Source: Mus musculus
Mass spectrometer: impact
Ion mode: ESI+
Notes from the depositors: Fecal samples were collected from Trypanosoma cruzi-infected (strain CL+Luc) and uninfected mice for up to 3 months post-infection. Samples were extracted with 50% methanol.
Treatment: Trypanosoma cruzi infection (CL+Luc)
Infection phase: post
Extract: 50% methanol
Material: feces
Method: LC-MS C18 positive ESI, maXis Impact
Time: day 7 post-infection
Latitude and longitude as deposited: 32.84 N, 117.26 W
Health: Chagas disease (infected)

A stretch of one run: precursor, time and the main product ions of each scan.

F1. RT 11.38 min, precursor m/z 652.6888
strong (>30%): 652.689
medium (5-30%): 447.286 467.313 475.314 496.331 525.355 554.375
weak (<5%): 380.244 453.300 525.855

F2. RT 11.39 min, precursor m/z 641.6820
strong (>30%): 641.684
medium (5-30%): 482.318 638.427
weak (<5%): 117.095 424.278 432.278 467.313 496.333 526.850 533.347

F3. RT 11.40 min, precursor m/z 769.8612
strong (>30%): 769.862
medium (5-30%): 117.096
weak (<5%): 175.136 417.266 438.290 446.288 475.313 496.332 504.330 505.336

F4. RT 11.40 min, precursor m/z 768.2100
strong (>30%): 117.097 175.138 417.270 446.288 447.295 467.315 505.340 563.380 621.421 737.502

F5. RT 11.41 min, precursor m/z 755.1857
strong (>30%): 755.186
medium (5-30%): 117.096 482.318 511.335 679.462 706.151 706.491
weak (<5%): 175.137 447.299 453.299

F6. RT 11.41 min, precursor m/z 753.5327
strong (>30%): 117.096 175.138 447.294 482.316 511.338 706.157 706.491 750.179 750.511 750.853

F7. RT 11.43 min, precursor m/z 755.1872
strong (>30%): 755.186
medium (5-30%): 117.096 424.276 453.296 482.316 496.333 706.152 706.484 737.506
weak (<5%): 438.291

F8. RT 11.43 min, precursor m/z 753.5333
strong (>30%): 117.096 175.138 447.297 453.295 511.338 706.153 706.489 750.180 750.512 750.846

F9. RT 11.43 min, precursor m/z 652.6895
strong (>30%): 652.687
medium (5-30%): 409.269 447.285 489.319 496.333 554.376
weak (<5%): 389.245 438.287 525.859 625.379

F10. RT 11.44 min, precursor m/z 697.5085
strong (>30%): 117.096 175.138 389.252 438.292 447.296 467.310 496.334 505.337 695.230 695.478

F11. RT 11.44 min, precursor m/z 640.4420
strong (>30%): 117.095 175.138 380.247 409.268 418.258 438.292 447.293 460.304 563.370 621.414

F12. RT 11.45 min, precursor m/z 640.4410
strong (>30%): 117.096 133.088 431.284 438.289 447.291 460.309 467.312 489.328 496.342 518.342

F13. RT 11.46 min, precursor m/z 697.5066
strong (>30%): 117.096 389.255 409.273 438.293 447.297 467.314 505.337 621.420 695.231 695.479

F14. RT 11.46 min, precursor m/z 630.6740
strong (>30%): 630.676
medium (5-30%): 158.969 226.957 409.273 460.305
weak (<5%): 410.259 431.276 496.329 540.359 627.678

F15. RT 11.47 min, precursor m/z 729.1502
strong (>30%): 706.154 706.488 706.822 707.159 725.836
medium (5-30%): 707.491 725.499 726.167 726.501 727.478

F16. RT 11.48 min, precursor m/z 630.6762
strong (>30%): 630.675
medium (5-30%): 158.969 226.956 467.312 496.335
weak (<5%): 438.280 460.302 461.295 525.353 547.369

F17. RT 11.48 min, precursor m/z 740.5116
strong (>30%): 740.512
medium (5-30%): 438.292 460.307 467.309 489.327 720.833 721.163 721.493 737.504
weak (<5%): 447.295

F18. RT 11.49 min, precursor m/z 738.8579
strong (>30%): 735.505 735.839 736.172 736.499
medium (5-30%): 117.095 431.285 489.329 496.334 720.830 721.162

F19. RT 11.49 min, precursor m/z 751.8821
strong (>30%): 117.096 175.137 389.256 409.270 424.275 438.290 447.296 453.297 482.316 511.337

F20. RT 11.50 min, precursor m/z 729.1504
strong (>30%): 706.153 706.489 706.822 707.158 725.498 725.834 726.169
medium (5-30%): 707.493 726.503 727.479

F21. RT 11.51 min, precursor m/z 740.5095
strong (>30%): 740.510
medium (5-30%): 117.095 175.137 402.263 409.270 438.291 467.314 720.830 721.161 737.498

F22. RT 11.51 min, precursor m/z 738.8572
strong (>30%): 117.096 438.288 467.310 489.324 720.829 735.501 735.838 736.172 736.499 736.999

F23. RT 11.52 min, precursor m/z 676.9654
strong (>30%): 117.096 175.135 417.268 447.291 674.450 674.698 674.949 675.200 675.449 676.959

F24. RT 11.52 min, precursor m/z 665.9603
strong (>30%): 226.957 438.289 663.439 663.694 663.944 664.196 665.959
medium (5-30%): 525.355 554.371 664.440

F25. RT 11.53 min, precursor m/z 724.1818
strong (>30%): 720.828 721.163 721.496 721.833
medium (5-30%): 438.291 679.461 706.152 706.486 706.821 722.164

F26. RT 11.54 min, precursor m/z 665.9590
strong (>30%): 226.956 409.267 447.293 496.335 663.446 663.697 663.946 664.202 664.449 665.955

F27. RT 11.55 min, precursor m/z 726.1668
strong (>30%): 706.154 706.486 726.169
medium (5-30%): 389.253 438.290 447.294 467.311 496.333 505.336 706.821

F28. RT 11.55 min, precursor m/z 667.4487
strong (>30%): 667.450
medium (5-30%): 226.954 395.254 438.293 446.290 467.311 467.815 475.311 554.881 663.948

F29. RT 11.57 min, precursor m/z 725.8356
strong (>30%): 725.834
medium (5-30%): 409.271 438.293 447.296 467.312 496.334 679.462 706.151 706.486 706.824

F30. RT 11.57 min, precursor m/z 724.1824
strong (>30%): 706.486 720.830 721.163 721.498 721.829
medium (5-30%): 117.095 447.296 467.311 679.461 706.157
